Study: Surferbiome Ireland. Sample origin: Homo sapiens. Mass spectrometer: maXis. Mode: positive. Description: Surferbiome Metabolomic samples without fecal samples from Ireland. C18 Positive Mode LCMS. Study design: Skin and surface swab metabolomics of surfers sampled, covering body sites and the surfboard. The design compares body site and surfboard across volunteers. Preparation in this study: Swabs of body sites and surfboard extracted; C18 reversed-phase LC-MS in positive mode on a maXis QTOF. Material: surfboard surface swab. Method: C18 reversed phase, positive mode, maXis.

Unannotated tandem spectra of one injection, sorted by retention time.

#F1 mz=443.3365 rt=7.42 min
109.0969 (0.04), 125.0978 (0.06), 132.1017 (0.09), 133.1059 (0.04), 161.0963 (0.04), 177.0446 (0.04), 179.0672 (0.08), 192.1082 (0.04),
233.0771 (0.07), 239.1836 (0.04), 263.1862 (0.05), 285.1862 (0.05), 289.2145 (0.04), 299.2588 (0.05), 346.2754 (0.04), 389.1702 (0.09),
425.3383 (0.07), 426.3382 (0.05), 427.3290 (0.10), 441.2580 (0.11), 441.3239 (0.06), 443.3353 (1.00)

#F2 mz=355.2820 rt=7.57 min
111.0845 (0.12), 119.0887 (0.11), 149.1041 (0.11), 173.1333 (0.10), 201.1667 (0.09), 205.1616 (0.11), 208.8222 (0.09), 219.1000 (0.09),
223.0635 (0.12), 225.1763 (0.11), 228.1030 (0.09), 283.2751 (0.10), 307.2865 (0.09), 312.1105 (0.15), 315.1132 (0.12), 324.0359 (0.09),
331.2992 (0.19), 339.2872 (0.13), 353.0699 (0.13), 353.2602 (0.10), 353.2647 (0.10), 355.2834 (1.00)

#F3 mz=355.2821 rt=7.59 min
107.0901 (0.12), 123.1158 (0.14), 131.0885 (0.22), 149.0823 (0.13), 155.0781 (0.14), 163.0688 (0.11), 167.1004 (0.11), 175.1584 (0.12),
211.1790 (0.11), 219.2118 (0.12), 231.0607 (0.12), 231.2118 (0.12), 232.8954 (0.13), 244.1151 (0.11), 246.2441 (0.12), 261.2161 (0.12),
263.2311 (0.11), 265.2442 (0.11), 315.2614 (0.12), 339.2879 (0.11), 341.3149 (0.11), 355.2813 (1.00)

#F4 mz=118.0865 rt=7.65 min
117.0733 (0.15), 118.0303 (0.11), 118.0850 (1.00), 118.1210 (0.17)

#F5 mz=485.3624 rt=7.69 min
82.9942 (0.40), 89.0586 (0.78), 95.0469 (0.42), 111.0782 (0.58), 127.1112 (0.40), 163.1488 (0.40), 203.1824 (0.40), 209.1161 (0.64),
213.1127 (0.60), 222.9477 (0.40), 231.1205 (0.57), 313.2746 (0.71), 318.1905 (0.42), 425.3390 (1.00), 465.3799 (0.67), 466.3860 (0.45),
469.2861 (0.41), 469.3481 (0.90), 469.4069 (0.44), 482.4021 (0.59), 483.3544 (0.65), 483.4078 (0.51)

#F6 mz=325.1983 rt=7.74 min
81.0678 (0.07), 105.0674 (0.07), 117.0949 (0.07), 121.0994 (0.08), 125.0956 (0.06), 125.1335 (0.08), 153.1287 (0.09), 163.1108 (0.09),
167.1081 (0.07), 178.0776 (0.06), 187.1047 (0.07), 193.1648 (0.07), 249.2635 (0.09), 251.0524 (0.09), 266.1126 (0.11), 277.1395 (0.09),
279.2282 (0.08), 291.1965 (0.09), 307.1856 (0.06), 307.2135 (0.07), 307.2986 (0.10), 325.1980 (1.00)

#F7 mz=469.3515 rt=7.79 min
93.0787 (0.30), 96.0886 (0.29), 109.1005 (0.57), 111.0767 (0.30), 124.1215 (0.33), 126.1539 (0.30), 140.0820 (0.29), 175.1533 (0.29),
179.1084 (0.29), 202.0926 (0.28), 221.0996 (0.29), 261.1070 (0.77), 279.2349 (0.32), 299.2867 (0.28), 301.2777 (0.28), 367.2805 (0.31),
431.5048 (0.30), 449.3747 (0.56), 450.3562 (0.40), 467.3205 (0.37), 467.3769 (0.30), 469.3485 (1.00)

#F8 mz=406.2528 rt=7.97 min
97.0967 (0.05), 111.1159 (0.08), 121.0994 (0.07), 137.0588 (0.07), 163.0753 (0.06), 173.1322 (0.05), 178.0723 (0.05), 191.0653 (0.07),
193.1250 (0.05), 195.1285 (0.05), 196.1136 (0.11), 196.1378 (0.05), 205.1588 (0.06), 245.0633 (0.06), 253.1576 (0.05), 283.2427 (0.05),
286.1127 (0.05), 303.2405 (0.05), 322.2172 (0.06), 365.2906 (0.06), 373.3163 (0.06), 406.2523 (1.00)

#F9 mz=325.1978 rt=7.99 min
83.0847 (0.13), 97.0653 (0.08), 113.0541 (0.09), 123.0805 (0.09), 123.1179 (0.08), 125.1310 (0.10), 157.1245 (0.08), 177.1555 (0.09),
214.9534 (0.09), 221.0994 (0.08), 239.1680 (0.10), 248.2506 (0.10), 249.1835 (0.08), 264.1219 (0.09), 264.2673 (0.08), 269.1465 (0.09),
284.2939 (0.13), 285.2826 (0.08), 323.1561 (0.08), 323.2311 (0.08), 323.3134 (0.09), 325.1975 (1.00)

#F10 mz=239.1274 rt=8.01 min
101.8526 (0.32), 105.0334 (0.25), 105.0694 (0.26), 106.0383 (0.17), 111.0510 (0.24), 118.0951 (0.21), 149.0556 (0.20), 163.0768 (1.00),
163.0959 (0.26), 164.0922 (0.22), 165.0827 (0.24), 177.1265 (0.26), 239.1259 (0.25)

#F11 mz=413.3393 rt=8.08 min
89.8695 (0.34), 93.8666 (0.35), 95.0840 (0.34), 118.0822 (0.42), 125.0590 (0.37), 135.1141 (0.33), 143.0676 (0.61), 145.0997 (0.45),
159.1193 (0.38), 161.0988 (0.33), 161.1302 (0.36), 163.1551 (0.59), 185.1341 (0.37), 185.1683 (0.37), 275.2751 (0.54), 380.2715 (0.54),
394.1942 (0.34), 394.3482 (0.44), 395.3198 (0.42), 395.3725 (0.71), 411.3197 (0.87), 413.3332 (1.00)

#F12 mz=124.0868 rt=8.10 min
87.0131 (0.05), 124.0869 (1.00)
